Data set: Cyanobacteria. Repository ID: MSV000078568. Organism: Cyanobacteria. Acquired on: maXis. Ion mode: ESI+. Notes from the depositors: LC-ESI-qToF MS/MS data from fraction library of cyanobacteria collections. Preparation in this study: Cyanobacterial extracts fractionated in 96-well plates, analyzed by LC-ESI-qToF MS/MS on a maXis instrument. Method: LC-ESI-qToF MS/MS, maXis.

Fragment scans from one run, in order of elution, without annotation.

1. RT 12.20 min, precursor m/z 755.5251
685.4363 ... 10000 | 755.5237 ... 9424 | 497.3105 ... 7427 | 686.4397 ... 6870 | 711.3787 ... 6001 | 712.3806 ... 2532 | 710.3771 ... 2297 | 753.5587 ... 2021 | 751.5156 ... 1958 | 687.4495 ... 1617 |
345.2379 ... 1553 | 713.4077 ... 1426 | 498.3166 ... 1404 | 752.5263 ... 1213

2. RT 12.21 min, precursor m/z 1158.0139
494.5677 ... 10000 | 495.5697 ... 4182 | 685.4331 ... 1685 | 496.5651 ... 1426 | 1158.0221 ... 921 | 498.9059 ... 546 | 226.9511 ... 423 | 494.6575 ... 368 | 1111.4601 ... 362 | 242.9236 ... 348 |
494.7903 ... 334 | 922.4570 ... 314 | 502.6975 ... 307 | 318.8623 ... 287

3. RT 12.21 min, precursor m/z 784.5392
122.0978 ... 10000 | 685.4331 ... 6440 | 123.0907 ... 4019 | 124.0862 ... 3516 | 687.4442 ... 2991 | 781.6567 ... 2052 | 686.4382 ... 1855 | 55.8942 ... 1376 | 126.1307 ... 1266 | 782.6562 ... 1223 |
125.1062 ... 1179 | 107.0887 ... 1135 | 782.5461 ... 1070 | 656.5215 ... 1048

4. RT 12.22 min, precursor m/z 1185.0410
522.5993 ... 10000 | 523.6019 ... 5264 | 685.4315 ... 1366 | 1185.0424 ... 1349 | 524.6071 ... 1282 | 1181.4452 ... 1231 | 840.5100 ... 995 | 520.2333 ... 961 | 749.5277 ... 944 | 839.4861 ... 894 |
274.9608 ... 860 | 362.9202 ... 826 | 840.8372 ... 809 | 607.3981 ... 793

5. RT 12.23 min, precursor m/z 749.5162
749.5173 ... 10000 | 709.3802 ... 7510 | 711.3793 ... 4634 | 495.2925 ... 4504 | 710.3812 ... 3079 | 685.4353 ... 2275 | 237.2234 ... 1168 | 311.2635 ... 1038 | 712.3851 ... 991 | 686.4461 ... 825 |
694.3449 ... 790 | 747.8512 ... 755 | 496.3027 ... 731 | 746.8322 ... 707

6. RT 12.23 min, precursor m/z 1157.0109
494.5649 ... 10000 | 495.5692 ... 2678 | 1157.0229 ... 1120 | 1156.9965 ... 999 | 496.5700 ... 782 | 226.9523 ... 479 | 498.8993 ... 452 | 685.4348 ... 432 | 749.5181 ... 371 | 496.6698 ... 338 |
362.9390 ... 290 | 435.2525 ... 290 | 902.4174 ... 290 | 750.5209 ... 283

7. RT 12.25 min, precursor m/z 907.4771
839.4881 ... 10000 | 837.4692 ... 7515 | 840.4880 ... 6167 | 907.4763 ... 5171 | 838.4780 ... 4277 | 226.9501 ... 3616 | 905.4600 ... 2900 | 583.2552 ... 2200 | 584.2513 ... 1471 | 841.4890 ... 1417 |
362.9236 ... 1364 | 498.9010 ... 1335 | 581.2390 ... 1335 | 702.8513 ... 1228

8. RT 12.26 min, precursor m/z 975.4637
839.4854 ... 10000 | 494.5615 ... 6367 | 837.4753 ... 5430 | 583.2451 ... 4631 | 840.4897 ... 3672 | 975.4555 ... 3452 | 838.4766 ... 3333 | 973.4454 ... 3274 | 905.4720 ... 3154 | 907.4803 ... 2773 |
495.5717 ... 2615 | 226.9512 ... 2156 | 702.8512 ... 1836 | 770.8479 ... 1816

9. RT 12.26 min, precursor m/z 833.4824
833.4788 ... 10000 | 583.2495 ... 6938 | 581.2350 ... 6797 | 226.9478 ... 4861 | 301.2122 ... 2920 | 774.4603 ... 2406 | 430.9137 ... 2336 | 158.9640 ... 1892 | 362.9243 ... 1799 | 329.0267 ... 1565 |
605.2700 ... 1542 | 831.5867 ... 1519 | 584.2438 ... 1472 | 313.2875 ... 1355

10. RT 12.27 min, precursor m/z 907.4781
839.4904 ... 10000 | 907.4783 ... 6333 | 837.4748 ... 5742 | 905.4589 ... 5562 | 838.4736 ... 3594 | 840.4921 ... 2791 | 583.2443 ... 2769 | 226.9529 ... 2642 | 362.9261 ... 2030 | 841.4831 ... 1522 |
566.8893 ... 1131 | 581.2364 ... 1121 | 430.9126 ... 1015 | 842.4996 ... 1004

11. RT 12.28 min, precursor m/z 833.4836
583.2526 ... 10000 | 833.4878 ... 8633 | 581.2355 ... 5771 | 226.9486 ... 4355 | 582.2414 ... 4175 | 301.2096 ... 3506 | 775.4750 ... 2861 | 774.4590 ... 2654 | 566.9084 ... 2629 | 563.2637 ... 2527 |
329.0224 ... 2449 | 579.2088 ... 2345 | 547.2637 ... 2036 | 702.8615 ... 1907

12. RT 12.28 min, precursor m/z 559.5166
559.5177 ... 10000 | 189.0609 ... 1166 | 491.8793 ... 1104 | 203.9199 ... 1021 | 557.5168 ... 1000 | 557.4691 ... 938 | 95.0870 ... 917 | 163.0685 ... 875 | 523.2177 ... 854 | 307.0174 ... 833 |
556.8145 ... 812 | 489.4237 ... 729 | 226.9502 ... 687 | 557.0900 ... 646

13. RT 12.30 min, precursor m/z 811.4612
146.1175 ... 10000 | 811.4635 ... 7046 | 147.1221 ... 2935 | 809.5295 ... 1885 | 589.4792 ... 1777 | 226.9567 ... 1306 | 555.2130 ... 1285 | 556.2200 ... 1178 | 577.2728 ... 1135 | 809.6890 ... 1135 |
150.1242 ... 1092 | 100.1143 ... 1028 | 146.0201 ... 1006 | 739.4993 ... 985

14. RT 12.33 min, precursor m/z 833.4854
226.9517 ... 10000 | 833.4762 ... 8486 | 581.2329 ... 3696 | 702.8501 ... 3110 | 830.5671 ... 3066 | 498.9013 ... 3025 | 763.5599 ... 2646 | 362.9214 ... 2605 | 566.8731 ... 2522 | 761.8560 ... 2017 |
775.4666 ... 1975 | 831.6002 ... 1975 | 160.0882 ... 1807 | 395.0949 ... 1807

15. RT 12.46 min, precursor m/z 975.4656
839.4966 ... 10000 | 226.9527 ... 6367 | 430.9149 ... 5962 | 362.9264 ... 5186 | 840.4896 ... 4661 | 975.4636 ... 4465 | 837.4778 ... 4214 | 583.2509 ... 2717 | 702.8668 ... 2622 | 929.4816 ... 2427 |
838.4802 ... 1903 | 842.5049 ... 1884 | 973.4449 ... 1729 | 838.8456 ... 1689

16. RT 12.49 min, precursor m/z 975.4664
839.4918 ... 10000 | 226.9510 ... 3845 | 840.4962 ... 2852 | 975.4650 ... 2822 | 362.9235 ... 2791 | 583.2520 ... 2776 | 907.4709 ... 2217 | 430.9182 ... 2202 | 838.4812 ... 1860 | 634.8765 ... 1628 |
838.8481 ... 1581 | 929.4594 ... 1520 | 494.5660 ... 1504 | 703.8864 ... 1473

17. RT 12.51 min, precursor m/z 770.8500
226.9515 ... 10000 | 430.9109 ... 6592 | 498.8983 ... 5410 | 362.9266 ... 3774 | 566.8848 ... 3323 | 158.9627 ... 2974 | 499.9088 ... 1982 | 634.8779 ... 1982 | 770.8541 ... 1617 | 702.8565 ... 1392 |
500.9058 ... 1200 | 766.5342 ... 1061 | 537.2512 ... 1026 | 731.8189 ... 887

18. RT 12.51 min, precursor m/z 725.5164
725.5164 ... 10000 | 685.4318 ... 7446 | 497.3069 ... 2932 | 686.4432 ... 2404 | 313.2747 ... 1142 | 469.2762 ... 851 | 687.4408 ... 819 | 498.3502 ... 776 | 470.2769 ... 743 | 184.8865 ... 711 |
498.3095 ... 701 | 702.1524 ... 636 | 226.9526 ... 625 | 663.4733 ... 582
